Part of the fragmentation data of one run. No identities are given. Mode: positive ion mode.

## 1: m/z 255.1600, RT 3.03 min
46.9918	90
109.1003	95
111.0443	89
123.1180	90
125.0358	85
130.0436	85
135.0364	89
149.0253	92
149.0969	97
150.0544	98
150.0715	95
174.0474	87
178.9477	87
183.0655	100
199.1500	89
209.0589	97
239.0409	97
253.1471	90

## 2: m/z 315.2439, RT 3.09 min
115.9056	33
117.0678	32
125.1024	33
133.0636	32
158.0477	37
161.0596	31
190.1394	33
196.1054	34
201.1602	33
235.1443	40
243.1747	38
261.0625	31
274.1670	33
277.1675	35
280.1345	32
295.2096	33
313.1298	31
313.1779	100

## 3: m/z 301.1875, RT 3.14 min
51.9574	25
147.0173	27
147.0785	31
149.0952	21
172.0913	21
185.1014	21
195.1451	23
211.1185	23
222.0088	28
228.0598	23
229.1974	21
230.1023	21
240.9864	30
285.1423	33
285.2193	33
299.1248	66
299.1464	100
299.1952	49

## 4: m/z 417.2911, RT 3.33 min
161.0925	12
214.0998	10
299.1546	16
325.1747	67
326.1793	13
327.1826	10
339.1620	11
339.1918	29
341.2067	12
342.2087	14
356.1890	12
357.2013	44
358.2093	10
383.1795	19
385.1967	100
386.2022	34
387.2023	14
415.2083	50

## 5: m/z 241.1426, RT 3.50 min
100.9366	17
127.0353	26
159.0525	18
162.9709	100
166.1098	19
177.0612	35
178.1169	22
180.9777	28
186.0773	20
189.0730	23
193.9261	18
195.0892	21
196.0968	20
198.1059	20
202.0926	18
203.1057	30
211.0950	21
213.1154	21

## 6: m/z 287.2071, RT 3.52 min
105.0716	20
109.0980	19
115.9420	24
123.1130	19
135.1288	20
160.9964	22
167.1069	20
171.1117	21
181.1207	19
188.1439	20
199.1469	35
208.0354	25
239.1411	19
248.1159	21
260.9380	19
269.1537	45
270.1498	35
285.1434	100

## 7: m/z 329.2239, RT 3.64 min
91.0532	68
121.1047	70
135.0623	68
185.0287	70
189.0546	73
201.1296	73
214.0965	71
215.9762	73
251.0786	77
265.1147	74
300.0001	71
309.0875	95
311.1525	93
311.2077	74
313.2292	71
326.4019	77
327.1012	81
327.1505	100

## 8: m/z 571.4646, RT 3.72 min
174.8860	5
178.0854	5
253.1387	5
268.0585	5
283.3419	5
297.1810	100
298.1847	37
304.1404	5
307.1782	5
314.1700	5
315.1912	21
316.1976	5
336.0037	5
431.2226	5
452.9235	5
475.1917	5
535.1968	5
569.3140	5

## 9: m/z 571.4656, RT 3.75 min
193.1042	5
234.1019	5
241.1109	5
288.1566	5
295.1715	7
297.1798	100
298.1857	16
301.1074	6
303.1540	6
309.1456	12
310.1962	5
315.1908	22
316.2009	6
325.1585	6
419.0468	5
496.0864	6
551.2773	5
569.4518	6

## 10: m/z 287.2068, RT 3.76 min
131.0945	11
137.0003	13
137.0912	11
149.0347	11
163.9371	13
209.1166	14
220.9290	19
223.0949	12
229.1194	11
249.1961	12
250.7191	12
257.1320	11
264.1045	11
269.0243	13
269.1533	45
269.2200	11
271.1663	18
285.1440	100

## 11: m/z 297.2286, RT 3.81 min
116.1415	15
126.0974	20
129.0197	16
129.0671	18
161.1027	21
161.1279	16
187.1462	16
201.1265	15
208.0987	18
211.0926	16
220.0992	15
226.9041	15
236.1437	15
238.0069	15
239.2293	15
277.2009	16
295.1040	16
295.1637	100

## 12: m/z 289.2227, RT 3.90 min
103.8673	14
116.0643	14
131.0852	14
145.1026	14
161.1380	14
178.9763	15
192.1401	14
209.1106	19
210.0875	15
218.1958	14
223.0887	14
227.1381	14
240.1335	14
251.2265	15
262.0929	19
271.1623	55
272.9294	14
287.1578	100

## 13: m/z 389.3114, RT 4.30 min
105.0654	68
108.8902	78
181.1260	90
193.0293	75
217.9722	68
230.8908	65
247.1293	61
261.1494	65
298.0754	70
302.9577	83
313.1897	71
317.9949	61
320.9369	85
329.1542	100
348.9165	80
349.1842	77
361.1684	65
376.0208	67

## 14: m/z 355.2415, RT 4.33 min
103.0695	75
133.0639	93
135.1129	73
153.0709	82
176.1361	72
218.8817	80
232.1512	72
241.1279	75
249.0799	77
251.0170	72
253.1422	87
268.0524	73
288.0724	85
290.1436	90
313.1763	83
332.0718	93
336.1757	100
353.1834	88

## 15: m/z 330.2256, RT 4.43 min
136.0814	82
139.0109	58
179.1040	63
193.0543	77
194.9061	63
214.1223	71
214.9065	69
250.1769	73
266.1425	82
267.9411	100
276.8894	79
281.9130	73
287.1572	81
287.2078	69
303.1310	63
307.2165	100
313.9018	66
328.2738	74

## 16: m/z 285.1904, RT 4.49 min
105.0678	34
111.0760	32
147.1190	32
154.0230	41
162.1010	32
171.9012	31
173.1258	32
190.0302	34
205.1608	31
213.0233	36
216.9749	34
232.1210	35
239.1172	41
243.0538	34
249.1153	39
253.9918	35
256.1063	100
263.9979	37

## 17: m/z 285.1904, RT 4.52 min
83.1147	80
97.0691	83
132.0828	80
156.1244	100
162.0943	80
173.0429	83
191.0682	90
196.9732	83
205.0918	80
218.9283	85
219.2081	82
222.8998	95
229.0677	78
230.1595	83
232.9337	100
233.1008	82
256.1105	87
265.0719	85

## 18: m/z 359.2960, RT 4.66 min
105.0695	65
133.0614	72
169.0965	67
170.1048	100
189.1363	64
197.9157	78
201.1715	72
224.0230	67
257.1635	64
264.8970	65
270.9009	83
279.2358	72
299.0487	68
313.9369	81
321.2294	64
331.0853	85
332.3723	64
338.1558	71

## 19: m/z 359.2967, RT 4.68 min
125.0579	71
131.0851	60
135.9073	69
136.9744	60
218.9371	80
226.9489	67
235.0986	63
241.1243	61
256.0826	67
259.2295	63
289.1741	73
298.9661	71
311.1149	84
318.8935	69
323.2373	70
341.1416	74
342.6837	100
346.8672	67

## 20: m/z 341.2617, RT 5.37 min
119.0795	51
121.0992	52
150.0596	48
195.1067	49
223.1516	49
224.9570	60
230.1029	62
240.2265	47
275.1277	55
278.2132	53
296.9297	53
300.1831	49
309.7167	69
322.2336	47
323.2014	49
338.6511	59
339.1596	49
339.1932	100

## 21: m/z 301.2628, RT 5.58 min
95.0854	52
145.0965	81
167.1012	49
169.1033	58
183.1142	83
193.1211	56
199.1081	48
199.1390	100
201.1289	62
209.1254	78
241.1958	52
245.1517	81
257.1131	55
259.1668	51
277.9509	49
283.2007	66
291.0735	53
299.2038	58

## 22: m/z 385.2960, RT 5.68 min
95.0833	13
121.0991	15
133.0823	16
134.1037	14
161.0953	13
187.1519	13
234.1174	15
252.1362	14
257.0746	16
268.2120	14
325.2091	100
326.2113	16
328.0256	19
328.8805	18
345.7013	14
353.2657	16
383.2203	30
383.2961	15

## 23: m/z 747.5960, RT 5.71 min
105.0674	3
119.0855	3
170.1332	3
173.1240	5
183.1136	3
187.8654	3
190.1640	3
292.9022	5
325.2112	11
326.2114	6
357.0080	3
367.2188	3
385.2336	100
386.2344	22
387.2432	9
467.1122	3
645.5908	3
652.7767	3

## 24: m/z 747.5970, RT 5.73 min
105.0680	2
119.0834	3
173.1284	2
183.1325	2
207.9406	2
221.1248	2
233.0704	2
325.2075	10
325.2658	2
369.3083	2
385.2332	100
386.2371	22
387.2408	4
516.7556	2

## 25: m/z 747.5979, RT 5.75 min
242.1575	3
261.1845	2
325.2114	24
326.2143	7
332.0491	3
359.4113	3
384.2121	3
385.1021	3
385.2342	100
386.2383	25
387.2372	4
409.0589	3
412.0351	2
444.3773	3
522.7448	3
579.0135	3
666.1114	2
669.1388	3

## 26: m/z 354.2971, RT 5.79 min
107.9057	68
143.0786	64
146.0941	65
190.0924	100
194.0868	81
213.1227	89
222.0191	60
222.1200	61
249.9183	60
276.8424	60
283.1000	69
289.2108	60
306.9368	63
312.0419	71
313.8728	75
328.1397	67
335.1642	63
336.6708	61

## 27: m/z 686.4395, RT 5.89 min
121.0658	64
223.0732	62
324.2180	67
329.1562	100
340.1382	65
378.2039	60
395.2111	90
405.2220	91
441.2399	87
442.2552	64
538.2647	78
539.2596	76
575.2452	80
576.2529	74
599.8340	64
614.3412	85
650.3509	69
651.2969	88

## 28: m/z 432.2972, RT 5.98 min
167.1068	78
212.1608	100
225.9336	66
226.9534	76
240.9574	73
256.8954	73
290.7026	67
347.1956	73
350.1630	66
355.0141	69
364.1855	70
377.8330	76
381.9023	72
382.6690	75
387.1479	69
393.9960	63
404.8393	66
432.3016	64

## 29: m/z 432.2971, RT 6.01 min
204.0500	65
225.0191	78
226.9502	68
249.9660	83
251.1159	86
292.8854	67
310.0802	87
319.2278	71
319.9180	68
320.8764	65
352.8835	100
361.1117	67
368.1962	65
375.1877	68
376.8125	67
379.0141	74
405.0557	68
415.7649	93

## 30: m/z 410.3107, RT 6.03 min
117.0658	7
119.0811	6
146.0920	6
147.0775	8
165.0458	11
182.0726	9
183.0564	29
185.0507	14
194.1512	6
200.0749	9
201.0843	10
296.1393	12
342.2452	10
378.2195	100
379.0649	7
379.2221	23
380.2164	33
381.2226	20

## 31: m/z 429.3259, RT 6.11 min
90.9772	92
194.1374	87
219.0966	100
226.9494	71
259.1274	75
272.1214	67
289.1273	69
293.1448	79
314.9081	71
320.1500	79
346.8308	83
351.1365	90
354.1228	73
389.0975	90
410.2242	75
422.7263	92
426.2776	75
427.2520	79

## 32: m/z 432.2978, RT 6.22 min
396.2534	100

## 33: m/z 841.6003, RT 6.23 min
294.1524	2
432.2269	100
433.2286	26
434.2250	37
435.2260	8

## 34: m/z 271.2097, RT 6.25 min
114.0594	70
120.0148	76
143.0811	73
145.1024	66
150.1395	72
150.8573	70
151.0065	67
166.1228	64
183.1190	67
188.9719	88
189.1635	78
191.1258	75
207.1033	67
210.0496	66
249.1734	100
250.1892	78
252.1987	69
269.1803	78

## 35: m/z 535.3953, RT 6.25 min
102.0897	3
151.0033	3
165.0240	3
186.1181	2
197.0457	3
206.1963	2
259.1235	2
271.1505	3
287.1312	100
288.0885	2
288.1327	18
289.1372	2
291.1281	3
305.1414	48
306.1461	8
307.1433	2
323.1533	4
533.3328	3

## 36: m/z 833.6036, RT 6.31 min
249.1842	10
261.1176	8
293.1483	100
294.1584	8
295.1622	14
305.1523	9
337.2018	9
420.2050	9
431.1775	9
482.6797	9
486.2896	8
510.9094	8
536.1877	8
563.3021	13
565.3560	10
587.3398	9
592.0475	8
600.2847	9

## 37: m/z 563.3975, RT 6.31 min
110.1005	11
147.1164	11
179.0696	12
200.0949	13
213.9275	12
249.1825	14
287.1357	12
289.1204	11
293.1474	100
294.1525	40
297.2329	11
314.3430	12
315.1711	13
316.2316	13
317.1512	14
317.2032	12
540.2649	12
542.3240	16

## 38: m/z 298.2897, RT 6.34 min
129.0150	49
151.1118	100
154.0744	55
159.1129	46
184.9687	48
197.1437	52
203.1383	46
211.0635	46
213.9213	53
255.1247	48
256.0793	60
256.2609	58
258.2818	88
265.1951	71
272.1570	58
282.8661	63
287.1326	46
291.0862	49

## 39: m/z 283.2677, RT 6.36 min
111.0674	66
135.1197	64
143.0798	74
177.2021	79
200.1596	59
203.0251	75
205.0777	64
208.2051	67
219.0376	100
223.1453	97
224.9985	57
243.1595	74
245.2279	64
246.1451	66
249.1771	57
255.1278	74
265.1987	59
281.1352	64

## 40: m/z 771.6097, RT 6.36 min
164.9861	61
253.1199	62
276.8731	65
283.1043	67
293.1491	68
294.1577	65
421.0499	75
456.2635	67
491.1384	84
494.2354	65
498.8745	59
501.0330	68
526.1464	68
566.3027	62
633.0612	61
693.3967	100
750.7520	64
766.8325	61

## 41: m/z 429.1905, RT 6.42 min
152.0651	51
160.0735	58
231.0966	55
232.1417	66
236.2047	57
271.1548	58
271.2025	53
287.1257	55
293.1467	100
306.1534	64
373.1626	59
384.2321	50
384.8761	58
386.6900	66
387.2146	59
388.3591	61
405.1559	58
427.3152	58

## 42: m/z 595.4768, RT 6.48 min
159.0850	43
165.1005	51
167.1091	58
181.1632	44
207.1746	66
257.1342	50
287.1350	100
307.1425	51
322.2140	45
346.1663	47
347.1620	63
373.1617	45
399.1956	44
427.2627	47
509.2515	60
523.0947	45
535.1998	49
572.4700	53

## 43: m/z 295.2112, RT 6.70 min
95.0830	37
108.0836	30
142.1232	35
154.9847	40
157.9024	41
158.9646	31
177.1248	31
191.1792	37
200.8241	36
252.2080	57
253.1983	32
272.8663	39
275.2552	32
279.1522	41
279.2213	35
292.7725	43
293.0791	44
293.1410	100

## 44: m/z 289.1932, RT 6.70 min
62.0317	31
95.0151	31
104.9996	30
105.0714	31
107.0391	31
110.9735	52
119.0833	31
131.0872	33
154.0841	32
157.0956	35
159.1162	30
179.0984	30
186.1424	43
230.0807	39
233.8456	31
251.1984	100
269.1148	32
287.3032	37

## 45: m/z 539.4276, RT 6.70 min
110.9748	3
197.0121	2
199.0567	3
201.1091	2
244.7380	2
251.2007	3
273.1665	2
287.1281	5
288.1331	4
289.1455	100
290.1497	22
291.1554	3
293.1451	9
306.1506	3
307.1560	52
308.1585	12
325.1592	4
525.3491	2

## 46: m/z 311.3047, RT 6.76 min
125.9788	25
150.1395	34
158.9748	26
159.1104	32
172.0259	28
173.0115	27
185.0348	29
185.0986	31
209.0499	26
265.1399	27
271.2449	29
289.1485	100
300.9413	39
307.1535	27
308.1694	26
309.1660	31
309.2372	50
311.3080	30

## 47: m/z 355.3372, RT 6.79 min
90.9771	56
109.1043	48
131.0828	45
169.0551	47
203.0646	55
237.0773	52
239.1843	63
243.0941	50
276.1547	58
281.9297	64
293.1410	63
295.1687	100
299.2038	64
313.2638	51
314.1663	60
329.6710	47
331.2811	47
353.2801	80

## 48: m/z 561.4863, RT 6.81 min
203.1008	71
220.9526	58
241.1020	65
288.9197	100
343.1914	70
356.9057	84
396.6940	67
412.0060	68
421.3994	62
454.0917	61
487.9875	61
493.1365	61
494.4722	67
504.9098	72
538.2382	74
546.3621	61
558.3569	65
559.3372	61

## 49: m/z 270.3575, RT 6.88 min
99.0854	64
173.1343	63
195.1335	89
199.0454	100
224.9082	70
227.1374	70
228.0082	63
230.1228	59
232.1320	67
236.1338	66
237.9940	69
244.0192	55
253.9874	75
262.9919	67

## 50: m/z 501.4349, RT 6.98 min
76.0530	51
109.1000	83
135.0847	39
173.1293	70
177.1074	42
191.1747	97
192.1812	66
219.1402	46
226.9428	45
231.1751	42
233.1903	55
236.1035	43
251.1961	100
291.1573	67
323.0653	47
358.2275	39
421.2206	41
479.3261	49

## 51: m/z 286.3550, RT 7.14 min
102.9662	59
107.0637	66
140.9532	66
158.0573	62
173.0399	100
183.0378	69
221.0828	61
227.2362	97
229.1003	57
247.1631	80
251.0836	64
268.2760	57
284.2891	67
284.3320	43

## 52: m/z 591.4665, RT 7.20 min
157.1007	9
181.0964	7
226.9427	7
237.0832	6
277.8105	8
291.1505	7
295.1683	7
310.3463	7
315.1607	100
316.1642	18
317.1451	8
317.6930	6
322.1751	7
322.2037	8
333.1729	22
334.1740	11
349.2769	9
457.1497	9

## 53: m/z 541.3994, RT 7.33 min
121.0265	17
166.1459	17
176.0459	16
207.8115	16
221.1505	16
294.9429	15
343.1615	17
345.1641	24
345.2047	26
371.2156	21
373.1970	100
374.1994	41
428.3215	16
451.2472	17
475.8206	19
489.4849	18
523.2972	33
539.3432	46

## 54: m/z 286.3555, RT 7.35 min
53.9871	37
106.9986	33
107.0810	30
122.0629	38
124.9872	37
130.1212	29
151.8989	38
202.7621	42
220.9404	40
222.9053	30
241.1564	33
248.8952	26
268.2959	49
269.3058	26
272.1058	32
284.0806	40
284.2928	35
284.3308	100

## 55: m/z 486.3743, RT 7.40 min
159.0750	68
212.1083	71
216.9299	87
248.2315	90
280.8908	90
292.1666	75
311.2544	76
355.2198	84
405.2793	78
414.8961	98
418.8602	83
420.8485	73
427.2711	100
441.8631	92
447.2136	78
465.2339	73
478.7768	70
483.2787	83

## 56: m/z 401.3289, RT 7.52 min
153.0657	18
182.0783	21
201.0107	22
203.9136	20
218.7988	18
220.9267	29
257.0455	22
290.1600	17
292.1264	17
325.2716	33
331.1253	20
348.9352	31
350.8600	18
354.1935	17
365.0979	22
370.8248	16
399.1992	35
399.3094	100

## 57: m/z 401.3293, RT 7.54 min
121.0660	17
162.8657	15
165.0140	18
193.1234	23
233.0159	18
240.0501	17
259.1206	19
261.1141	25
302.2411	16
309.2257	23
310.1749	21
326.8725	20
347.9878	15
352.7901	20
360.2613	21
399.2092	15
399.2563	21
399.3036	100

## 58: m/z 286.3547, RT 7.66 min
101.0089	72
136.0699	66
163.1454	68
174.9150	50
180.0911	53
202.8975	54
204.8841	50
215.1110	66
220.9338	58
244.8757	53
260.7478	57
269.3115	49
273.0710	53
284.2138	59
284.2871	100

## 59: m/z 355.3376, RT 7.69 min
97.0455	82
129.0684	75
142.9691	69
148.9661	66
159.0399	71
165.9713	60
168.9901	82
177.1432	66
190.0101	62
196.9897	63
200.1336	72
212.0126	71
229.0342	76
266.1289	68
322.1927	74
338.3419	79
339.1898	68
347.1892	100

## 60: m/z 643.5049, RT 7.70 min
166.0296	4
253.1254	3
274.7039	5
286.0009	3
301.1342	4
325.1992	8
337.6723	4
341.1766	100
341.2881	5
341.7148	5
342.1784	30
343.1799	11
345.1711	6
359.1848	6
360.1925	5
372.0323	3
486.2617	3
577.3571	4

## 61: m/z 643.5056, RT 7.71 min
200.1280	4
235.0524	4
249.0758	4
249.1198	4
251.0965	4
286.1120	5
313.1364	4
325.1989	7
339.0196	4
341.1763	100
342.1813	43
343.1761	6
347.1977	5
359.1870	18
375.2178	5
443.7688	5
641.3542	4
641.3945	4

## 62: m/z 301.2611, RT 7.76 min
105.0715	46
119.0881	45
122.1263	47
129.9734	47
132.0465	49
135.1138	49
143.0863	53
145.0980	48
147.1165	100
148.9861	45
159.1128	45
181.1264	74
219.1501	45
238.1853	50
243.0355	45
244.2161	47
285.2174	60
290.8492	55

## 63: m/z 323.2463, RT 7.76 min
45.9404	70
153.0906	70
190.0849	85
210.1570	71
220.7850	83
220.8442	76
224.1724	83
235.1693	64
241.0661	80
255.1189	86
268.2968	64
275.1109	78
275.1937	64
283.1480	76
301.2079	66
309.1212	85
321.1690	100
321.2470	98

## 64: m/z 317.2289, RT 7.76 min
95.0833	39
106.9469	35
110.9710	36
111.0801	39
117.0486	47
120.8933	39
121.0991	71
137.1308	38
159.0957	35
165.0808	47
167.0352	35
168.1011	49
185.0395	36
187.0784	36
199.0602	39
231.9329	36
279.2314	100
315.1130	38

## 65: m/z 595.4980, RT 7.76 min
137.1355	6
230.7885	5
264.0818	5
271.1701	6
283.2920	5
316.2505	11
317.1790	100
318.1795	26
319.1848	8
323.1972	17
335.1863	39
336.1926	9
449.1409	4
457.2890	5
459.1629	8
461.7604	5
494.5631	6
593.3380	6

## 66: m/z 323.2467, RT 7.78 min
123.9123	56
136.0724	51
144.9231	60
153.0858	52
171.1113	51
197.0743	61
213.1541	61
219.2146	52
221.0278	50
279.2275	81
280.2319	49
281.2423	50
283.1816	52
299.0667	49
321.1444	51
321.1707	100
321.2338	66
321.2620	50

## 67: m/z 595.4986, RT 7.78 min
170.0585	7
217.0687	6
226.7936	6
259.0956	7
281.2190	6
284.0129	6
301.1390	6
314.1741	7
317.1773	100
318.1816	23
319.1805	9
335.1909	26
336.1910	16
337.1925	8
385.1699	8
457.1616	6
459.1794	11
462.1671	6

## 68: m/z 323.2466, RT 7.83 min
110.1068	86
117.0896	69
119.0838	71
137.1589	95
154.0205	71
204.0931	90
210.1254	100
242.1460	66
253.9124	76
268.1144	91
283.7480	66
285.0806	83
287.0938	83
300.9214	69
304.1653	79
307.6779	66
308.1878	66
317.1753	90

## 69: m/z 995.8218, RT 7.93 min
158.9676	3
257.3107	3
281.1419	3
293.2743	3
330.3945	3
500.7569	3
509.3219	100
510.3276	44
510.3988	4
511.3293	12
511.6151	3
511.6745	3
545.1428	3
753.9623	4
816.3181	3
880.2177	3
908.2443	3
911.9190	3

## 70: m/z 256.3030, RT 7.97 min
95.0887	69
97.1011	86
106.0672	66
114.0507	80
144.1423	73
155.8232	66
157.0829	75
185.0928	92
186.1856	83
189.1686	81
190.9549	100
192.9652	93
197.1096	85
216.1243	68
221.1154	80
223.1325	83
232.0349	68
236.8867	85

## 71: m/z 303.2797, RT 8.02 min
159.1142	57
167.1067	50
173.1292	57
181.1178	38
183.0839	41
201.1205	51
202.1266	38
203.1693	38
205.1201	100
207.1319	53
221.1492	97
223.0883	40
227.1436	41
243.2117	45
262.7179	42
271.1726	50
301.1358	71
301.2110	68

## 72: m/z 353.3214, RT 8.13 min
111.0634	23
117.0703	22
129.0674	24
180.0273	23
220.9302	24
222.1922	31
242.1088	25
253.9442	25
255.9845	27
276.1288	26
288.9234	43
324.3700	27
325.2381	29
331.3145	23
332.3042	39
344.0124	27
351.1879	34
351.2272	100

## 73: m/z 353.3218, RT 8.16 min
75.9057	7
109.1002	6
125.1314	8
126.0594	7
137.0584	8
158.9625	6
164.1536	8
203.1782	7
211.1823	6
226.1642	9
288.9130	7
300.9036	7
313.2956	6
319.1248	8
319.2279	7
331.3088	7
351.2272	100
351.2853	7

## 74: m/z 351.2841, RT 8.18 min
80.8872	60
105.0656	56
141.0177	55
147.0802	60
176.8473	65
191.0383	67
230.1206	80
232.0995	54
248.9384	60
254.8042	73
282.9034	57
295.1827	70
313.1797	54
318.8833	54
331.2164	54
331.2969	76
349.2658	61
351.2832	100

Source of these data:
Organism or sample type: Cyanobacteria
Mass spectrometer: maXis
Study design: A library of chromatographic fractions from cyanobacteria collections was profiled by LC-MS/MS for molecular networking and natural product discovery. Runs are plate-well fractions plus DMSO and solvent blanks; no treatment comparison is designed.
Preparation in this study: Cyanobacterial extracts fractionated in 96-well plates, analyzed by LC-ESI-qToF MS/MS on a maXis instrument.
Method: LC-ESI-qToF MS/MS, maXis
Study: Cyanobacteria
